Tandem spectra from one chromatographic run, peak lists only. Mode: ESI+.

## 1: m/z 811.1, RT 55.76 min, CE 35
Mz 308.2 | int 2
Mz 437.9 | int 4
Mz 665.8 | int 5
Mz 666.4 | int 7
Mz 667.1 | int 3
Mz 679.8 | int 24
Mz 680.5 | int 23
Mz 681.5 | int 4
Mz 722.6 | int 12
Mz 723.6 | int 3
Mz 727.7 | int 4
Mz 736.6 | int 100
Mz 737.5 | int 16
Mz 788.1 | int 19
Mz 789.1 | int 4
Mz 793.4 | int 4
Mz 794.0 | int 5
Mz 801.7 | int 6

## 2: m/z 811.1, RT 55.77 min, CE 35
Mz 308.2 | int 3
Mz 344.1 | int 3
Mz 438.0 | int 4
Mz 666.1 | int 4
Mz 666.9 | int 4
Mz 671.1 | int 4
Mz 680.1 | int 34
Mz 680.9 | int 10
Mz 722.5 | int 13
Mz 727.3 | int 4
Mz 736.6 | int 100
Mz 737.5 | int 20
Mz 738.7 | int 3
Mz 788.1 | int 17
Mz 789.1 | int 5
Mz 793.0 | int 8
Mz 793.9 | int 4
Mz 801.8 | int 6

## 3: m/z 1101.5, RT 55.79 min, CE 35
Mz 339.3 | int 5
Mz 485.4 | int 14
Mz 486.4 | int 8
Mz 504.3 | int 4
Mz 607.2 | int 9
Mz 632.3 | int 5
Mz 647.3 | int 23
Mz 648.3 | int 6
Mz 665.3 | int 100
Mz 666.3 | int 21
Mz 745.2 | int 4
Mz 834.3 | int 5
Mz 891.5 | int 7
Mz 892.4 | int 14
Mz 1043.4 | int 41
Mz 1044.6 | int 4
Mz 1083.5 | int 21
Mz 1084.5 | int 10

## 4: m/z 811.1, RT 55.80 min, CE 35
Mz 308.3 | int 2
Mz 666.0 | int 5
Mz 666.7 | int 5
Mz 679.9 | int 20
Mz 680.7 | int 25
Mz 722.5 | int 5
Mz 723.2 | int 6
Mz 727.8 | int 4
Mz 736.8 | int 100
Mz 788.2 | int 13
Mz 789.1 | int 3
Mz 792.9 | int 2
Mz 793.6 | int 6
Mz 801.7 | int 2

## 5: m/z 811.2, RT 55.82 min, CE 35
Mz 308.2 | int 5
Mz 438.1 | int 6
Mz 665.8 | int 6
Mz 666.6 | int 11
Mz 680.1 | int 52
Mz 681.0 | int 20
Mz 722.7 | int 12
Mz 727.9 | int 9
Mz 729.1 | int 3
Mz 736.3 | int 100
Mz 737.1 | int 92
Mz 738.1 | int 10
Mz 788.1 | int 34
Mz 789.3 | int 3
Mz 793.1 | int 9
Mz 793.8 | int 9
Mz 801.5 | int 7
Mz 802.1 | int 9

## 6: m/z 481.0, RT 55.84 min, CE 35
Mz 438.2 | int 2
Mz 439.1 | int 12
Mz 440.0 | int 100
Mz 441.0 | int 19
Mz 457.4 | int 21

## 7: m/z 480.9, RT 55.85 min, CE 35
Mz 438.0 | int 28
Mz 439.2 | int 19
Mz 440.0 | int 100
Mz 441.0 | int 16
Mz 455.6 | int 6
Mz 456.7 | int 4
Mz 457.5 | int 16
Mz 458.7 | int 2

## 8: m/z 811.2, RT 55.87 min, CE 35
Mz 438.1 | int 8
Mz 456.1 | int 4
Mz 555.2 | int 3
Mz 666.0 | int 11
Mz 666.9 | int 3
Mz 679.8 | int 26
Mz 680.6 | int 37
Mz 681.5 | int 3
Mz 722.6 | int 13
Mz 723.6 | int 5
Mz 736.6 | int 100
Mz 737.6 | int 17
Mz 738.4 | int 3
Mz 788.1 | int 21
Mz 788.9 | int 6
Mz 792.8 | int 3
Mz 793.6 | int 5
Mz 801.7 | int 6

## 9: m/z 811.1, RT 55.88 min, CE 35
Mz 308.2 | int 3
Mz 438.1 | int 5
Mz 439.2 | int 3
Mz 666.1 | int 9
Mz 667.0 | int 2
Mz 680.0 | int 43
Mz 681.1 | int 12
Mz 722.6 | int 10
Mz 723.5 | int 3
Mz 728.1 | int 4
Mz 736.6 | int 100
Mz 737.5 | int 20
Mz 788.1 | int 16
Mz 789.1 | int 4
Mz 792.8 | int 2
Mz 793.7 | int 7
Mz 801.7 | int 4

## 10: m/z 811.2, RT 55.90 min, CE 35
Mz 308.3 | int 4
Mz 438.1 | int 7
Mz 626.4 | int 4
Mz 666.1 | int 17
Mz 667.2 | int 4
Mz 680.1 | int 73
Mz 681.1 | int 13
Mz 722.7 | int 17
Mz 723.5 | int 5
Mz 728.6 | int 5
Mz 736.4 | int 94
Mz 737.1 | int 100
Mz 738.0 | int 9
Mz 788.1 | int 36
Mz 789.0 | int 11
Mz 793.2 | int 9
Mz 793.9 | int 7
Mz 801.7 | int 14

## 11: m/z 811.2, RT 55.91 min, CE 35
Mz 308.3 | int 4
Mz 438.0 | int 8
Mz 439.3 | int 3
Mz 456.3 | int 3
Mz 666.0 | int 16
Mz 680.1 | int 77
Mz 681.1 | int 15
Mz 722.6 | int 24
Mz 723.8 | int 4
Mz 727.9 | int 8
Mz 736.4 | int 94
Mz 737.1 | int 100
Mz 738.0 | int 8
Mz 787.8 | int 17
Mz 788.5 | int 19
Mz 793.0 | int 10
Mz 793.9 | int 5
Mz 801.8 | int 8

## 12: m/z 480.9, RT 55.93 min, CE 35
Mz 438.0 | int 13
Mz 439.3 | int 19
Mz 440.1 | int 100
Mz 441.0 | int 18
Mz 457.4 | int 18
Mz 458.6 | int 3

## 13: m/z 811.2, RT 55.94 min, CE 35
Mz 308.3 | int 2
Mz 438.0 | int 4
Mz 439.2 | int 2
Mz 665.8 | int 6
Mz 666.4 | int 6
Mz 671.3 | int 2
Mz 680.0 | int 44
Mz 681.0 | int 10
Mz 722.6 | int 11
Mz 723.5 | int 2
Mz 727.7 | int 6
Mz 736.5 | int 100
Mz 737.4 | int 24
Mz 788.0 | int 14
Mz 789.0 | int 5
Mz 793.3 | int 7
Mz 794.1 | int 4
Mz 801.9 | int 9

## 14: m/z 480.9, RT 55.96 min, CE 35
Mz 437.9 | int 5
Mz 439.0 | int 13
Mz 440.0 | int 100
Mz 441.0 | int 17
Mz 456.6 | int 2
Mz 457.5 | int 15

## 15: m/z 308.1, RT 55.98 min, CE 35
Mz 175.0 | int 9
Mz 180.1 | int 3
Mz 202.0 | int 30
Mz 203.0 | int 2
Mz 208.1 | int 8
Mz 209.1 | int 11
Mz 216.2 | int 3
Mz 238.0 | int 4
Mz 244.0 | int 100
Mz 245.0 | int 21
Mz 246.1 | int 3
Mz 265.3 | int 4
Mz 265.9 | int 62
Mz 267.0 | int 13
Mz 280.0 | int 97
Mz 281.0 | int 11

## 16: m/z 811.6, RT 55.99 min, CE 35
Mz 308.4 | int 2
Mz 438.0 | int 7
Mz 665.8 | int 5
Mz 666.6 | int 8
Mz 680.1 | int 42
Mz 681.1 | int 7
Mz 722.6 | int 11
Mz 723.7 | int 3
Mz 727.7 | int 4
Mz 736.6 | int 100
Mz 737.6 | int 21
Mz 787.8 | int 11
Mz 788.6 | int 10
Mz 789.5 | int 3
Mz 793.2 | int 4
Mz 794.0 | int 4
Mz 801.8 | int 9
Mz 802.5 | int 3

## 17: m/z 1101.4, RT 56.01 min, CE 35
Mz 339.3 | int 6
Mz 485.3 | int 14
Mz 486.3 | int 8
Mz 504.2 | int 4
Mz 607.3 | int 11
Mz 632.3 | int 4
Mz 647.3 | int 21
Mz 648.4 | int 7
Mz 665.3 | int 100
Mz 666.4 | int 23
Mz 834.2 | int 4
Mz 859.5 | int 4
Mz 891.4 | int 7
Mz 892.4 | int 15
Mz 1043.3 | int 31
Mz 1044.3 | int 7
Mz 1083.6 | int 22
Mz 1084.5 | int 9

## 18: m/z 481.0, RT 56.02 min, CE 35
Mz 438.0 | int 2
Mz 439.2 | int 20
Mz 440.0 | int 100
Mz 441.0 | int 17
Mz 457.4 | int 21

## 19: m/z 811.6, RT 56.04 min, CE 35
Mz 308.2 | int 3
Mz 438.0 | int 5
Mz 666.0 | int 12
Mz 667.1 | int 2
Mz 679.8 | int 21
Mz 680.4 | int 21
Mz 681.0 | int 8
Mz 722.6 | int 10
Mz 723.4 | int 3
Mz 727.9 | int 4
Mz 736.6 | int 100
Mz 737.5 | int 20
Mz 738.5 | int 3
Mz 788.1 | int 14
Mz 789.0 | int 5
Mz 793.6 | int 7
Mz 801.4 | int 3
Mz 802.0 | int 14

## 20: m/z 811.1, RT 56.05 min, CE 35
Mz 438.0 | int 3
Mz 666.1 | int 10
Mz 667.1 | int 2
Mz 680.1 | int 39
Mz 681.1 | int 9
Mz 722.5 | int 6
Mz 723.2 | int 6
Mz 727.8 | int 3
Mz 728.6 | int 3
Mz 736.7 | int 100
Mz 738.0 | int 4
Mz 788.2 | int 15
Mz 789.1 | int 3
Mz 793.7 | int 7
Mz 801.7 | int 4

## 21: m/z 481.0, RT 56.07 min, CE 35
Mz 438.2 | int 37
Mz 439.4 | int 20
Mz 440.1 | int 100
Mz 441.0 | int 11
Mz 455.6 | int 6
Mz 456.8 | int 4
Mz 457.6 | int 12

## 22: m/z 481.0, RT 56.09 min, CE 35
Mz 438.0 | int 7
Mz 439.2 | int 18
Mz 440.0 | int 100
Mz 441.1 | int 19
Mz 455.7 | int 2
Mz 456.8 | int 6
Mz 457.6 | int 13

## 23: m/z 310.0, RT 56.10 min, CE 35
Mz 177.1 | int 5
Mz 197.0 | int 4
Mz 202.0 | int 15
Mz 203.0 | int 5
Mz 204.0 | int 18
Mz 209.1 | int 8
Mz 211.1 | int 6
Mz 244.0 | int 32
Mz 245.0 | int 19
Mz 246.0 | int 64
Mz 247.1 | int 18
Mz 267.0 | int 6
Mz 268.0 | int 59
Mz 269.1 | int 11
Mz 281.1 | int 13
Mz 282.0 | int 100
Mz 283.0 | int 12
Mz 293.3 | int 4

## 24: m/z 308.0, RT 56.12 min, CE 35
Mz 175.1 | int 13
Mz 180.1 | int 3
Mz 202.0 | int 35
Mz 203.1 | int 4
Mz 208.1 | int 8
Mz 209.1 | int 11
Mz 216.0 | int 3
Mz 223.1 | int 2
Mz 238.0 | int 3
Mz 244.0 | int 94
Mz 245.0 | int 28
Mz 265.9 | int 73
Mz 266.9 | int 13
Mz 280.0 | int 100
Mz 281.0 | int 12

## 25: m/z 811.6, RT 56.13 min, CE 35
Mz 308.3 | int 2
Mz 438.0 | int 6
Mz 456.2 | int 3
Mz 666.1 | int 11
Mz 679.9 | int 27
Mz 680.6 | int 25
Mz 681.5 | int 3
Mz 722.6 | int 12
Mz 727.7 | int 4
Mz 728.5 | int 2
Mz 736.6 | int 100
Mz 737.5 | int 21
Mz 787.9 | int 12
Mz 788.6 | int 11
Mz 793.2 | int 6
Mz 794.0 | int 5
Mz 801.4 | int 4
Mz 802.1 | int 9

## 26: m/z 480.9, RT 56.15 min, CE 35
Mz 438.0 | int 4
Mz 439.0 | int 13
Mz 440.0 | int 100
Mz 441.0 | int 16
Mz 456.8 | int 5
Mz 457.6 | int 13
Mz 458.7 | int 3

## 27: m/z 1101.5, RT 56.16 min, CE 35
Mz 339.2 | int 4
Mz 485.3 | int 11
Mz 486.3 | int 10
Mz 536.3 | int 4
Mz 607.3 | int 8
Mz 632.4 | int 4
Mz 647.3 | int 22
Mz 648.4 | int 5
Mz 665.3 | int 100
Mz 666.4 | int 18
Mz 745.4 | int 4
Mz 834.3 | int 5
Mz 891.5 | int 8
Mz 892.4 | int 12
Mz 1043.4 | int 34
Mz 1044.4 | int 4
Mz 1083.5 | int 21
Mz 1084.6 | int 8

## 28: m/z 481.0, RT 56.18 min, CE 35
Mz 438.0 | int 28
Mz 439.2 | int 16
Mz 440.0 | int 100
Mz 441.1 | int 17
Mz 455.6 | int 4
Mz 457.0 | int 6
Mz 457.6 | int 12
Mz 458.6 | int 3

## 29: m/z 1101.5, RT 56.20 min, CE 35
Mz 357.2 | int 4
Mz 485.2 | int 10
Mz 486.1 | int 15
Mz 504.3 | int 4
Mz 598.3 | int 4
Mz 607.4 | int 9
Mz 647.4 | int 14
Mz 648.4 | int 7
Mz 665.3 | int 100
Mz 666.3 | int 30
Mz 891.4 | int 6
Mz 892.4 | int 18
Mz 970.8 | int 5
Mz 988.2 | int 5
Mz 1043.4 | int 26
Mz 1044.4 | int 21
Mz 1083.8 | int 19
Mz 1084.6 | int 12

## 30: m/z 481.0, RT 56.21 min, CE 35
Mz 438.1 | int 66
Mz 439.3 | int 22
Mz 440.0 | int 100
Mz 441.0 | int 15
Mz 454.9 | int 3
Mz 455.6 | int 9
Mz 457.4 | int 19

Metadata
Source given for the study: Lotus japonicus
Acquired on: LTQ-FT (Thermo Fisher Scientific)
This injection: organism: Lotus japonicus; ecotype: MG-20; tissue: flower
Project: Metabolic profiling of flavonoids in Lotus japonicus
